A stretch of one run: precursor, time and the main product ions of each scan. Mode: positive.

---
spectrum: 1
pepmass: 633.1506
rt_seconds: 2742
x: [158.9647,226.9523,294.9409,355.0698,362.9300,633.1517]
rel: [23,84,6,4,8,100]

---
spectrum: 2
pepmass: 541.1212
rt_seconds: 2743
x: [135.0044,138.1271,149.0439,169.0560,282.0495,283.0548,284.0530,301.0603,339.1614,541.1216]
rel: [2,1,2,1,1,2,2,3,1,100]

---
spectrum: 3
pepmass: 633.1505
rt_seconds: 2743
x: [158.9643,226.9522,294.9406,362.9296,633.1520]
rel: [12,61,6,3,100]

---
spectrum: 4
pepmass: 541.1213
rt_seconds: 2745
x: [135.0013,149.0440,283.0594,299.0601,300.0632,301.0592,302.0679,418.0332,539.5229,541.1219]
rel: [4,2,2,2,2,3,2,1,1,100]

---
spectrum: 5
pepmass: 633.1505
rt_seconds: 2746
x: [158.9637,226.9511,294.9390,357.0734,362.9259,633.1484]
rel: [6,23,2,1,1,100]

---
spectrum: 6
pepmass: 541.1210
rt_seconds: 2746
x: [129.9895,135.0044,221.0826,239.0963,270.9779,300.0636,301.0604,361.0217,485.8367,541.1190]
rel: [3,3,2,2,4,2,4,2,2,100]

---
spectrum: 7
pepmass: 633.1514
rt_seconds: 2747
x: [158.9628,226.9503,294.9380,299.0544,356.0641,357.0653,358.0656,362.9250,633.1461]
rel: [4,15,3,1,1,1,1,1,100]

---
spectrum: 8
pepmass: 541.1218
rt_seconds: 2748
x: [135.0029,265.9607,281.0472,285.0091,299.0608,300.0706,301.0589,302.0529,417.0339,541.1172]
rel: [5,2,2,2,2,2,3,2,2,100]

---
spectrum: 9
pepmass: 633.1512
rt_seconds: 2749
x: [158.9635,226.9507,294.9379,355.0714,357.0660,358.0664,362.9233,633.1469]
rel: [4,13,1,1,1,1,1,100]

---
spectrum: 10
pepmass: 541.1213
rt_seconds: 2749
x: [129.9881,135.0020,149.0453,158.9592,222.0813,226.9536,281.0511,282.0497,301.0560,541.1176]
rel: [1,4,3,2,1,2,1,2,2,100]

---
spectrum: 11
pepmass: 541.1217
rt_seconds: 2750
x: [129.9872,135.0019,147.0615,174.9375,281.0471,299.0548,300.0542,301.0596,417.0356,541.1192]
rel: [2,2,3,2,2,2,2,2,2,100]

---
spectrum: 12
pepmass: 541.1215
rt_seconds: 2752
x: [106.9478,135.0044,151.0426,151.0771,200.9492,261.1508,282.0504,362.0327,471.3410,541.1189]
rel: [1,2,2,1,3,1,3,2,2,100]

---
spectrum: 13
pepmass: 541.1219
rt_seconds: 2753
x: [135.0020,149.0464,150.0458,158.9660,205.0402,209.0342,283.0464,299.0620,301.0627,541.1203]
rel: [6,2,2,3,2,2,4,3,4,100]

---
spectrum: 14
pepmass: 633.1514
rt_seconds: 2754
x: [158.9643,225.0592,226.9521,294.9402,355.0704,357.0693,358.0698,430.9168,633.1494]
rel: [6,1,20,2,1,2,1,1,100]

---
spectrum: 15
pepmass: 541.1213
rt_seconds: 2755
x: [129.9871,135.0036,152.0768,158.9689,300.0700,301.0616,417.0352,418.0285,419.0414,541.1201]
rel: [3,3,2,3,2,2,2,3,3,100]

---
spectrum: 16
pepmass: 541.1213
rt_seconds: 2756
x: [129.9859,135.0025,158.9646,197.9806,270.9787,299.0596,300.0632,301.0559,361.0436,541.1223]
rel: [3,5,6,3,5,2,4,10,2,100]

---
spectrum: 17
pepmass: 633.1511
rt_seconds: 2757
x: [158.9645,226.9526,227.9570,294.9381,362.9299,633.1531]
rel: [12,53,4,6,3,100]

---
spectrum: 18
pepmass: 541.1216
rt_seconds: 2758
x: [135.0029,226.9548,281.0515,283.0539,284.0463,299.0580,301.0641,302.0574,419.0257,541.1232]
rel: [7,5,3,4,3,3,5,4,3,100]

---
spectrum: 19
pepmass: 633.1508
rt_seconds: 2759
x: [158.9660,226.9540,227.9581,294.9425,295.9514,313.1880,362.9277,633.1559]
rel: [20,85,5,6,4,4,6,100]

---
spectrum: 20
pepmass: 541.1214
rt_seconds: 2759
x: [129.9875,135.0042,147.0668,220.0627,226.9562,270.9813,281.0486,299.0660,344.9746,541.1265]
rel: [4,14,3,3,4,3,3,4,3,100]

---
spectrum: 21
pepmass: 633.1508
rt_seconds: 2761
x: [158.9661,226.9549,227.9570,294.9467,362.9314,631.5858,633.1600]
rel: [18,100,5,16,5,5,65]

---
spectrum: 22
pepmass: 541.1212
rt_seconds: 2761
x: [129.9913,135.0047,149.0511,151.0425,226.9538,239.0878,270.9843,281.0597,301.0724,541.1268]
rel: [3,4,4,3,5,3,4,3,3,100]

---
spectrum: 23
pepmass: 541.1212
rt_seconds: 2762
x: [135.0061,147.0645,200.9618,223.9528,301.0548,302.0662,345.9746,508.2824,528.1436,541.1268]
rel: [6,3,3,3,3,3,3,3,3,100]

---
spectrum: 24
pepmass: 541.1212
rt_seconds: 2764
x: [132.9911,135.0058,147.0667,158.9641,269.0371,270.9849,301.0602,307.0559,369.2520,541.1265]
rel: [3,17,4,5,4,4,4,3,4,100]

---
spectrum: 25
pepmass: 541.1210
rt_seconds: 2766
x: [125.0596,129.9895,149.0430,158.9617,226.9576,271.9832,283.0508,299.0611,300.0643,541.1252]
rel: [6,10,6,11,7,5,14,10,8,100]

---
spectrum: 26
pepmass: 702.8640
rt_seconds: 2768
x: [158.9637,226.9517,227.9577,294.9402,362.9273,430.9160]
rel: [16,100,5,18,19,7]

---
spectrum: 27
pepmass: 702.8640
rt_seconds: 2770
x: [158.9644,226.9521,227.9540,294.9399,362.9285,363.9326,430.9172]
rel: [30,100,4,25,27,4,8]

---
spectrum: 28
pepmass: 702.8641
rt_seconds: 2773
x: [158.9639,226.9513,227.9513,294.9357,362.9255,430.9115]
rel: [21,100,6,19,23,10]

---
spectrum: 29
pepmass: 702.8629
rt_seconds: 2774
x: [158.9642,226.9517,227.9546,228.9555,294.9383,362.9261,430.9127]
rel: [16,100,6,5,17,20,9]

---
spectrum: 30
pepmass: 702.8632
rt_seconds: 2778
x: [90.9760,158.9651,226.9516,228.9565,294.9396,362.9264,430.9132]
rel: [5,23,100,4,19,35,8]

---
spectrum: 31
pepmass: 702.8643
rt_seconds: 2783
x: [90.9768,158.9649,226.9512,227.9561,228.9510,294.9373,362.9286,430.9130]
rel: [5,28,100,6,4,20,19,15]

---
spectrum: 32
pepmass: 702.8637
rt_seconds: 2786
x: [158.9656,226.9512,227.9544,294.9391,362.9277,430.9179]
rel: [20,100,7,22,23,6]

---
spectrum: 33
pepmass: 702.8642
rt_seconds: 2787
x: [158.9645,226.9514,294.9392,362.9272,430.9141]
rel: [17,100,12,19,6]

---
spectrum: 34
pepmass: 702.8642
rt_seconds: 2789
x: [158.9652,226.9522,228.9571,294.9392,362.9276,430.9149]
rel: [16,100,4,23,15,5]

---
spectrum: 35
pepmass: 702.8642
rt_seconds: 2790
x: [158.9645,226.9522,227.9557,228.9559,294.9375,362.9286,430.9132]
rel: [28,100,7,4,21,14,5]

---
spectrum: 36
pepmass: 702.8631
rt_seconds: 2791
x: [158.9642,226.9520,227.9552,294.9398,362.9274,430.9148]
rel: [9,100,5,17,12,9]

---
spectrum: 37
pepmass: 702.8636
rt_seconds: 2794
x: [158.9645,226.9527,294.9391,362.9276,430.9146]
rel: [24,100,16,16,10]

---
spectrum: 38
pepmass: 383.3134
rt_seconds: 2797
x: [107.9648,140.1514,316.1801,324.3218,325.3356,383.3154]
rel: [7,10,7,7,7,100]

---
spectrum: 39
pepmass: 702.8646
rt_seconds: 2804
x: [158.9637,226.9509,228.9494,294.9380,362.9265,430.9137]
rel: [17,100,5,25,15,7]

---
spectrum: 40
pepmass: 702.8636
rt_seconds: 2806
x: [158.9648,226.9504,294.9380,362.9262,430.9152]
rel: [24,100,16,15,6]

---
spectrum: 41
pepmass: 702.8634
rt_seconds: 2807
x: [158.9653,226.9513,227.9520,294.9387,362.9264,430.9168,498.8944]
rel: [18,100,4,11,21,12,5]

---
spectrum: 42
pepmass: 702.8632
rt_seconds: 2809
x: [158.9635,226.9513,294.9377,362.9262,430.9095]
rel: [15,100,14,19,6]

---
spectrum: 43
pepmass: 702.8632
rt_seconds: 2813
x: [158.9639,226.9524,294.9406,362.9281,498.9053]
rel: [17,100,19,11,4]

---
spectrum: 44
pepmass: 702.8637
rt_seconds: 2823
x: [158.9643,226.9521,227.9576,294.9409,362.9293,430.9161]
rel: [17,100,6,24,20,7]

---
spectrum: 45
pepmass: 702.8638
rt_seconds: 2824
x: [158.9649,226.9524,227.9540,228.9643,294.9406,331.1917,362.9275,430.9164]
rel: [18,100,5,4,24,4,17,12]

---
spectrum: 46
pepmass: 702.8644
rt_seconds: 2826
x: [158.9651,226.9519,227.9552,294.9411,362.9292]
rel: [16,100,4,18,22]

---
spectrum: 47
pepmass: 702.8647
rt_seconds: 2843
x: [158.9644,226.9518,227.9551,294.9390,362.9268,430.9130]
rel: [29,100,6,17,14,8]

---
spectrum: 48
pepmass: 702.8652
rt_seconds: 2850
x: [158.9650,226.9517,227.9550,294.9377,362.9280,430.9106]
rel: [11,100,4,13,13,8]

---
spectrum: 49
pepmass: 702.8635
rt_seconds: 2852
x: [158.9632,226.9525,227.9519,294.9385,362.9276,430.9132]
rel: [14,100,4,13,22,5]

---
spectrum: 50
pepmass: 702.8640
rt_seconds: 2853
x: [158.9647,226.9509,227.9564,294.9388,362.9264,430.9191]
rel: [18,100,4,22,22,7]

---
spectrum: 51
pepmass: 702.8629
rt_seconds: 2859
x: [158.9638,226.9518,227.9541,294.9406,362.9260,430.9143]
rel: [24,100,6,28,33,9]

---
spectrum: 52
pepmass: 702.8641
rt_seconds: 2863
x: [158.9648,226.9514,294.9392,362.9282,430.9079]
rel: [20,100,15,19,10]

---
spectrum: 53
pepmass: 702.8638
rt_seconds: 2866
x: [158.9642,159.9679,226.9526,227.9543,228.9606,294.9384,362.9272,430.0897,430.9147]
rel: [15,4,100,7,4,15,22,4,8]

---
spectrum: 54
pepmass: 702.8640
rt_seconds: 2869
x: [158.9646,226.9522,227.9538,294.9392,362.9276,430.9137,498.9088]
rel: [12,100,5,14,16,4,4]

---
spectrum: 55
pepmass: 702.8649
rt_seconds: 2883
x: [158.9651,226.9520,227.9563,294.9402,362.9274,363.9336,430.9203]
rel: [21,100,6,21,13,5,7]

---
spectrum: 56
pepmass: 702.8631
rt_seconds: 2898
x: [158.9632,226.9502,227.9526,294.9359,362.9254]
rel: [21,100,4,27,18]

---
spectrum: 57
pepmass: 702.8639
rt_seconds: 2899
x: [158.9647,226.9517,227.9525,294.9396,362.9269,430.9142]
rel: [19,100,4,16,15,7]

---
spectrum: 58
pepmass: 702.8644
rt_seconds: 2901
x: [158.9649,226.9519,227.9547,294.9407,295.9496,362.9273,363.9317,430.9138]
rel: [15,100,8,21,6,16,4,6]

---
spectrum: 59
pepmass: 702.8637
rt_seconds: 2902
x: [158.9651,226.9522,227.9552,294.9393,295.9402,312.9598,362.9270,430.9103]
rel: [22,100,7,24,5,4,21,6]

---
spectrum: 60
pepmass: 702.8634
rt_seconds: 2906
x: [158.9651,226.9539,227.9583,294.9437,362.9330,430.9167]
rel: [21,100,13,21,21,5]

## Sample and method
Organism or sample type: Pseudomonas aeruginosa
MS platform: maXis
Preparation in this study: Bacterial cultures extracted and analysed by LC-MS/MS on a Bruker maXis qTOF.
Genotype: phzF2 transposon insertion mutant
Strain: PAO1 phzF2 transposon mutant
Project: Paeruginosa PAO1 - PhzF2 metabolomics
MassIVE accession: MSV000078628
